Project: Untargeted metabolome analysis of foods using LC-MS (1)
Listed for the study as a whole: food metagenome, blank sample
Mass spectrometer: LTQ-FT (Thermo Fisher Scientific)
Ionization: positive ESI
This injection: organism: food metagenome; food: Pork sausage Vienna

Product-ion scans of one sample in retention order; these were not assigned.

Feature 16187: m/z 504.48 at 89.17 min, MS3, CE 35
mass	Rel. Int.
263.2151	0.072
321.2498	0.028
444.4364	0.301
445.2973	1.000
462.2553	0.045

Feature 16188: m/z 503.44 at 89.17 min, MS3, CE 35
mass	Rel. Int.
443.4047	0.155
444.3526	1.000
445.3750	0.269

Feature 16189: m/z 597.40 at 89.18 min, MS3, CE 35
mass	Rel. Int.
201.0704	0.143
227.1208	0.129
286.1551	0.747
312.1929	0.684
328.9626	0.028
383.2710	0.030
427.2791	0.099
484.3106	0.081
494.3499	0.036
512.3570	1.000

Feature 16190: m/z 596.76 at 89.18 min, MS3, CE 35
mass	Rel. Int.
201.0500	0.086
227.0056	0.123
286.1398	0.496
312.1740	0.334
390.3128	0.046
399.2131	0.032
427.2773	0.126
484.3777	0.142
494.3600	0.029
512.2247	1.000

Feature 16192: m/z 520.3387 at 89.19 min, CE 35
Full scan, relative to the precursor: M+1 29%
mass	Rel. Int.
184.0951	0.150
502.3934	1.000

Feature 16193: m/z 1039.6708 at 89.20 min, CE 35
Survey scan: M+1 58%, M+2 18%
mass	Rel. Int.
502.4313	0.393
503.5016	0.144
520.3903	1.000
521.3821	0.480
534.4963	0.060
535.3785	0.042
623.3479	0.094
624.4103	0.068
981.7412	0.042

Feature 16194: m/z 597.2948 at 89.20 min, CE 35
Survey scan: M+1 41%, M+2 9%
mass	Rel. Int.
201.0449	0.106
227.0789	0.189
286.1414	0.553
287.2431	0.123
312.1365	0.703
313.1920	0.178
427.1900	0.092
484.3032	0.122
512.2657	1.000
513.2784	0.270

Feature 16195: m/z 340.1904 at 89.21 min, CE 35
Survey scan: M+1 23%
mass	Rel. Int.
111.9283	0.032
165.9914	0.039
187.0565	0.031
211.1231	0.138
213.0651	0.068
218.1571	0.042
227.0448	0.356
237.1470	0.032
255.0814	1.000
257.1572	0.050

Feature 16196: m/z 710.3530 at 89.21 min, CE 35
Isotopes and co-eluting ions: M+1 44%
mass	Rel. Int.
286.1899	0.025
312.2626	0.073
597.2515	1.000

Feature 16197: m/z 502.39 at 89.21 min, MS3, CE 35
mass	Rel. Int.
162.9237	0.028
307.4101	0.024
443.4160	1.000

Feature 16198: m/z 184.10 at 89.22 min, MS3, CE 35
mass	Rel. Int.
59.8106	0.024
86.0027	1.000
103.9617	0.047
124.9564	0.348
166.2332	0.047

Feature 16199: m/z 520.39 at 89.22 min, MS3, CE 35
mass	Rel. Int.
184.0317	0.254
502.5046	1.000

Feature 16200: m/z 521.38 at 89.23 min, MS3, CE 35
mass	Rel. Int.
184.0602	0.029
185.0484	0.108
241.8776	0.021
503.4592	1.000

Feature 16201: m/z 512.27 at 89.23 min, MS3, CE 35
mass	Rel. Int.
174.9994	0.075
305.1210	0.070
351.2448	0.080
364.3020	0.097
383.3244	0.078
390.1454	0.182
399.1927	0.321
427.2321	1.000
484.2726	0.351
494.3671	0.076

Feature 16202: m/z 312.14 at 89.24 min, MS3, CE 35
mass	Rel. Int.
111.9016	0.065
164.1065	0.038
169.2461	0.021
227.1079	1.000

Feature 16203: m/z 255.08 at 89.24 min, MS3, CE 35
mass	Rel. Int.
185.0942	0.078
187.0571	0.051
197.1008	0.068
198.9454	0.037
207.2275	0.030
211.0345	1.000
212.9821	0.139
225.1653	0.164
227.1169	0.743
237.0684	0.674

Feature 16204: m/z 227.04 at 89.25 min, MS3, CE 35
mass	Rel. Int.
160.9853	0.023
169.0406	0.086
173.0179	0.039
185.0746	1.000
197.0903	0.808
199.1680	0.022

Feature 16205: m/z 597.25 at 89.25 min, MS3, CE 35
mass	Rel. Int.
201.1206	0.080
227.1354	0.146
286.2808	0.716
312.2047	0.646
383.1205	0.044
385.1745	0.039
399.2411	0.040
427.2505	0.053
484.2738	0.059
512.2565	1.000

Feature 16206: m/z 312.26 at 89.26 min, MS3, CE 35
mass	Rel. Int.
112.0613	0.047
164.1140	0.067
227.1062	1.000

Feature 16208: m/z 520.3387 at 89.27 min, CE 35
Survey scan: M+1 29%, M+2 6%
mass	Rel. Int.
184.0601	0.136
502.3870	1.000

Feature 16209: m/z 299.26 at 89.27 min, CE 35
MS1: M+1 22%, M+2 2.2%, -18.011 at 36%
mass	Rel. Int.
165.0527	0.660
185.1452	0.046
197.0279	0.049
211.1488	0.088
226.9957	0.171
245.2104	0.068
263.1663	0.607
281.1378	1.000
286.1674	0.896
287.2486	0.120

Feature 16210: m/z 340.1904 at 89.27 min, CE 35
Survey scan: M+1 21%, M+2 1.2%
mass	Rel. Int.
111.9810	0.036
166.1316	0.025
187.0488	0.025
211.1280	0.134
213.0595	0.083
218.1900	0.054
227.0824	0.378
237.0943	0.026
255.0851	1.000
257.0862	0.049

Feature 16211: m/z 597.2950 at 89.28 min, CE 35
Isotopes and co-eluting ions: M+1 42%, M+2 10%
mass	Rel. Int.
201.0236	0.121
227.1375	0.276
286.1736	0.708
287.2228	0.080
312.1920	0.775
313.2033	0.170
427.1533	0.091
484.2303	0.129
512.2670	1.000
513.2745	0.326

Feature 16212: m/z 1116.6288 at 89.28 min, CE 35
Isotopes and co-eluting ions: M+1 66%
mass	Rel. Int.
356.8254	1.000
510.6170	0.506
520.2480	0.097
933.2345	0.248
1019.4766	0.247

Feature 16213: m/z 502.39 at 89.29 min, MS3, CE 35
mass	Rel. Int.
443.2414	1.000

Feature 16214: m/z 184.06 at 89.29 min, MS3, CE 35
mass	Rel. Int.
60.0133	0.091
86.0200	1.000
124.9280	0.512

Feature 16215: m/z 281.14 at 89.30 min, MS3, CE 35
mass	Rel. Int.
121.2493	0.051
140.8748	0.045
156.6662	0.058
164.8952	0.046
197.0922	0.096
211.3166	0.052
220.9985	0.100
225.1356	0.074
245.0978	0.202
263.2420	1.000

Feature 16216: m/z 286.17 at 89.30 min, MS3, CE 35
mass	Rel. Int.
134.8797	0.033
201.0224	1.000

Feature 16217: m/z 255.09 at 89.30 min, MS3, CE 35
mass	Rel. Int.
133.1216	0.036
185.1649	0.024
187.0182	0.034
189.0961	0.032
197.0709	0.063
211.0863	1.000
213.0351	0.126
225.1467	0.114
227.0813	0.716
237.0566	0.605

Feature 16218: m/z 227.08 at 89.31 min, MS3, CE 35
mass	Rel. Int.
161.0525	0.039
169.0314	0.202
173.0726	0.145
185.0936	0.958
197.0601	1.000
199.0363	0.028
